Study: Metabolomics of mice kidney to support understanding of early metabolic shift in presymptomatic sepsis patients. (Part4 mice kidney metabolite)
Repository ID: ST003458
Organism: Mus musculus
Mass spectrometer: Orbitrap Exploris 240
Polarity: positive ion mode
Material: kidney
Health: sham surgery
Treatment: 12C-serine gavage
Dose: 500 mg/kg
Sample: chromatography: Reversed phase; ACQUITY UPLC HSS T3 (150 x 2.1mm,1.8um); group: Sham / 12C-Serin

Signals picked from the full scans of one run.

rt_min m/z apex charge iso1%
6.76 885.450 1.0e6 - -
6.76 642.352 9.5e5 2 74
6.76 588.018 9.2e5 3 131
6.76 600.315 7.9e5 - -
6.76 588.995 7.3e5 3 107
6.76 709.165 7.1e5 - -
6.76 760.636 6.4e5 - -
6.76 180.102 5.9e5 - -
6.76 885.198 4.3e5 2 169
6.76 760.382 4.0e5 2 118
6.76 405.215 3.6e5 - -
6.76 642.047 3.5e5 3 117
6.76 190.086 3.2e5 - -
6.76 310.150 2.5e5 - -
6.76 758.378 2.5e5 - -
6.76 731.441 2.1e5 3 135
6.77 606.316 1.3e6 2 68
6.77 578.852 1.3e6 2 69
6.77 86.096 1.0e6 - -
6.77 597.837 7.3e5 2 63
6.77 550.327 6.7e5 - -
6.77 821.771 5.2e5 - -
6.77 800.429 4.3e5 - -
6.77 689.367 4.1e5 - -
6.77 736.725 2.8e5 - -
6.77 215.125 2.5e5 - -
6.77 117.091 2.5e5 - -
6.77 814.688 2.0e5 - -
6.78 723.426 1.8e6 2 46
6.78 723.676 1.6e6 - -
6.78 564.360 1.6e6 - -
6.78 281.150 1.2e6 - -
6.78 723.175 1.1e6 - -
6.78 488.254 7.4e5 - -
6.78 538.249 7.2e5 - -
6.78 796.436 6.9e5 3 110
6.78 516.267 6.7e5 - -
6.78 275.113 6.6e5 - -
6.78 604.846 6.4e5 2 61
6.78 421.245 5.7e5 - -
6.78 193.143 5.6e5 - -
6.78 556.334 4.6e5 - -
6.78 688.366 3.8e5 - -
6.78 346.324 3.1e5 - -
6.78 233.102 2.9e5 - -
6.78 884.726 2.9e5 - -
6.78 719.437 2.7e5 - -
6.78 728.922 2.3e5 - -
6.78 677.088 2.3e5 - -
6.78 842.212 2.2e5 - -
6.80 762.781 1.4e6 3 106
6.80 694.664 1.4e6 2 129
6.80 572.815 1.3e6 - -
6.80 530.330 9.9e5 - -
6.80 572.588 8.6e5 - -
6.80 663.901 8.5e5 - -
6.80 695.417 8.0e5 - -
6.80 572.337 7.5e5 - -
6.80 558.658 6.5e5 3 117
6.80 565.014 6.2e5 3 76
6.80 752.400 6.0e5 - -
6.80 763.783 4.6e5 - -
6.80 813.202 4.5e5 - -
6.80 751.646 4.4e5 - -
6.80 926.217 3.5e5 - -
6.80 812.951 3.4e5 - -
6.80 698.867 2.6e5 - -
6.80 437.240 2.5e5 - -
6.81 542.786 1.9e6 2 62
6.81 423.258 8.9e5 - -
6.81 394.234 7.5e5 - -
6.81 589.824 5.6e5 2 69
6.81 715.066 5.5e5 - -
6.81 316.187 5.3e5 - -
6.81 618.010 5.1e5 - -
6.81 711.166 5.1e5 - -
6.81 594.315 4.4e5 - -
6.81 740.174 4.4e5 - -
6.81 744.409 4.1e5 2 66
6.81 642.391 4.1e5 - -
6.81 759.944 2.8e5 - -
6.82 662.901 1.2e6 - -
6.82 472.765 1.0e6 - -
6.82 662.649 9.8e5 2 109
6.82 199.144 9.0e5 - -
6.82 213.160 8.0e5 - -
6.82 755.455 5.3e5 3 119
6.82 813.993 4.9e5 - -
6.82 663.403 4.6e5 - -
6.82 819.771 4.0e5 3 162
6.82 567.093 3.3e5 - -
6.82 759.772 3.2e5 - -
6.82 834.959 2.8e5 - -
6.82 783.755 2.5e5 - -
6.83 682.039 6.1e5 - -
6.83 340.163 4.1e5 - -
6.83 818.424 4.0e5 - -
6.84 210.110 2.0e6 - -
6.84 249.127 1.5e6 - -
6.84 581.166 1.4e6 - -
6.84 673.589 1.2e6 - -
6.84 719.398 1.1e6 - -
6.84 673.791 1.1e6 - -
6.84 673.392 9.3e5 - -
6.84 608.384 9.0e5 - -
6.84 703.140 8.7e5 - -
6.84 803.303 7.9e5 - -
6.84 803.445 7.6e5 - -
6.84 673.993 7.0e5 - -
6.84 718.897 6.7e5 - -
6.84 188.128 6.6e5 - -
6.84 561.493 6.3e5 - -
6.84 803.592 5.7e5 - -
6.84 726.395 5.1e5 - -
6.84 801.434 4.4e5 - -
6.84 707.782 4.1e5 - -
6.84 628.848 3.2e5 - -
6.84 792.200 2.5e5 - -
6.85 580.497 1.4e6 - -
6.85 474.283 1.1e6 - -
6.85 498.832 1.0e6 - -
6.85 466.292 8.5e5 - -
6.85 433.248 8.1e5 - -
6.85 792.749 6.8e5 - -
6.85 653.389 5.5e5 - -
6.85 653.588 4.9e5 - -
6.85 534.351 4.9e5 - -
6.85 793.414 4.4e5 - -
6.85 660.393 4.0e5 - -
6.85 95.085 3.9e5 - -
6.85 317.126 3.8e5 - -
6.85 653.767 3.4e5 - -
6.85 644.688 3.4e5 3 92
6.85 652.345 3.3e5 - -
6.85 707.177 3.3e5 - -
6.85 153.091 2.3e5 - -
6.85 725.053 2.3e5 3 112
6.86 668.113 2.0e6 2 55
6.86 667.862 1.5e6 2 128
6.86 890.148 8.3e5 3 159
6.86 559.316 7.6e5 - -
6.86 302.208 4.9e5 - -
6.86 803.732 4.4e5 - -
6.86 879.853 4.1e5 - -
6.86 403.255 3.6e5 - -
6.86 807.886 2.6e5 - -
6.87 807.178 2.0e6 - -
6.87 684.387 1.9e6 2 67
6.87 172.133 1.6e6 - -
6.87 350.208 1.5e6 - -
6.87 656.691 1.4e6 3 117
6.87 645.945 1.3e6 - -
6.87 479.774 1.1e6 - -
6.87 812.081 1.0e6 3 101
6.87 226.141 8.6e5 - -
6.87 342.239 8.4e5 - -
6.87 155.107 8.0e5 - -
6.87 571.356 6.6e5 - -
6.87 642.852 6.4e5 - -
6.87 372.190 5.7e5 - -
6.87 642.601 5.1e5 - -
6.87 874.219 4.5e5 - -
6.87 588.332 4.4e5 - -
6.87 795.195 4.3e5 - -
6.87 742.398 4.2e5 - -
6.87 523.350 4.1e5 - -
6.87 173.117 3.4e5 - -
6.87 857.467 3.3e5 1 81
6.87 417.271 3.1e5 - -
6.87 838.462 2.9e5 - -
6.88 773.739 1.9e6 - -
6.88 645.744 1.4e6 - -
6.88 806.678 1.1e6 1 80
6.88 774.073 1.1e6 - -
6.88 86.096 9.3e5 - -
6.88 387.297 8.8e5 - -
6.88 646.145 8.7e5 - -
6.88 878.736 8.4e5 2 53
6.88 645.544 8.1e5 - -
6.88 652.413 7.7e5 - -
6.88 132.102 7.2e5 - -
6.88 766.096 6.9e5 - -
6.88 646.345 6.1e5 - -
6.88 769.199 5.9e5 - -
6.88 874.472 5.7e5 - -
6.88 656.189 5.2e5 - -
6.88 413.276 5.0e5 - -
6.88 721.058 5.0e5 3 155
6.88 766.428 4.3e5 - -
6.88 789.221 4.3e5 - -
6.88 713.389 4.2e5 - -
6.88 575.073 4.0e5 - -
6.88 109.101 4.0e5 - -
6.88 625.346 2.9e5 - -
6.88 788.969 2.8e5 - -
6.89 732.686 1.6e6 2 134
6.89 761.089 1.6e6 3 115
6.89 571.319 1.4e6 - -
6.89 521.289 1.4e6 - -
6.89 650.561 1.1e6 - -
